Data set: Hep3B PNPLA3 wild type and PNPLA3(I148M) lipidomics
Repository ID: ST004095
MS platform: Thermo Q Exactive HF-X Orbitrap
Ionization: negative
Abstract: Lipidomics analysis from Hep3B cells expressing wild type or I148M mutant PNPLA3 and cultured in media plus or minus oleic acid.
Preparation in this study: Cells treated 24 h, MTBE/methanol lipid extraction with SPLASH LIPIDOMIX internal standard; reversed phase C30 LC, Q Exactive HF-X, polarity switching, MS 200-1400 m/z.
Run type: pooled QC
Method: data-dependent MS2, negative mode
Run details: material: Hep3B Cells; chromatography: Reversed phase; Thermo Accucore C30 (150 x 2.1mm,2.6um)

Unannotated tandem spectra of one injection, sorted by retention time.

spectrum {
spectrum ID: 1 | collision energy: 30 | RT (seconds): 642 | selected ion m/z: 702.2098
MZ;Height
75.885;31
102.892;30
107.043;33
114.961;33
135.913;30
135.973;33
302.823;100
302.842;46
442.827;36
}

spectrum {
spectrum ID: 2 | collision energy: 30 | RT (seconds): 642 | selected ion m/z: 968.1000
MZ;Height
76.888;20
149.038;21
156.849;21
242.211;21
251.065;21
255.157;20
302.828;100
413.225;22
597.883;23
701.993;46
790.765;25
879.778;23
}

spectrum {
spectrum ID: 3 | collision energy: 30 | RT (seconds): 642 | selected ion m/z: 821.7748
MZ;Height
69.078;14
165.996;12
166.805;12
210.854;65
210.867;100
233.046;14
302.821;17
302.838;27
334.864;13
776.854;15
}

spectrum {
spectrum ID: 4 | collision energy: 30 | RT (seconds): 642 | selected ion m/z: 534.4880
MZ;Height
62.089;32
160.034;26
213.249;31
234.115;28
247.012;32
263.039;28
302.839;100
313.800;31
362.909;29
367.132;27
384.677;31
451.849;30
519.190;32
}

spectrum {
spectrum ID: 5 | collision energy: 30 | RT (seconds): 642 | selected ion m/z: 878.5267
MZ;Height
62.053;49
74.965;33
164.972;41
174.955;40
181.022;43
241.992;35
302.840;100
638.358;48
702.107;53
788.405;39
}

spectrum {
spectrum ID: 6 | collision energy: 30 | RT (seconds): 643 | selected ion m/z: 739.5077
MZ;Height
65.051;8
70.979;7
96.075;7
145.128;9
241.217;32
287.286;100
292.719;8
302.836;40
377.214;7
398.257;10
614.679;7
705.016;18
}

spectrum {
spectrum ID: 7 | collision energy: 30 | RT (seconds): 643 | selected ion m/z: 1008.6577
MZ;Height
81.104;42
200.032;54
215.173;100
274.994;45
352.789;46
431.852;43
433.809;48
608.043;56
790.107;50
906.866;53
927.508;58
}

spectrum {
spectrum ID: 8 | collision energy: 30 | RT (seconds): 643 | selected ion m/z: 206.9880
MZ;Height
62.071;64
106.878;58
115.124;64
143.012;63
162.982;100
198.140;59
206.988;96
}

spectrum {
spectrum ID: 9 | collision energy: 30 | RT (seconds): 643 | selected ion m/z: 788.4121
MZ;Height
62.070;24
114.038;24
241.218;33
253.217;93
255.232;37
265.218;100
267.233;95
279.233;62
302.817;40
302.838;76
517.426;25
533.924;25
543.766;25
701.976;24
}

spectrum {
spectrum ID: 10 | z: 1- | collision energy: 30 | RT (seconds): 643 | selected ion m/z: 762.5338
MZ;Height
62.059;53
190.998;33
239.201;60
241.217;54
253.216;59
255.233;100
270.871;34
281.248;69
301.217;45
302.839;57
413.920;32
563.704;36
695.594;32
712.384;32
}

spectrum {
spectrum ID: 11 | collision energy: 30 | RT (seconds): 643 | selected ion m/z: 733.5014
MZ;Height
62.059;59
120.112;45
255.232;85
261.833;50
267.233;73
281.249;59
291.798;43
302.818;78
302.840;100
524.582;56
532.024;45
548.820;46
646.314;48
701.318;63
}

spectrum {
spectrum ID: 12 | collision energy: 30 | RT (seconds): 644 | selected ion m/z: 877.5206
MZ;Height
62.051;62
82.117;44
89.049;41
152.152;35
174.955;100
281.248;92
302.837;95
374.783;39
501.508;59
528.031;45
546.912;43
701.389;50
783.145;53
}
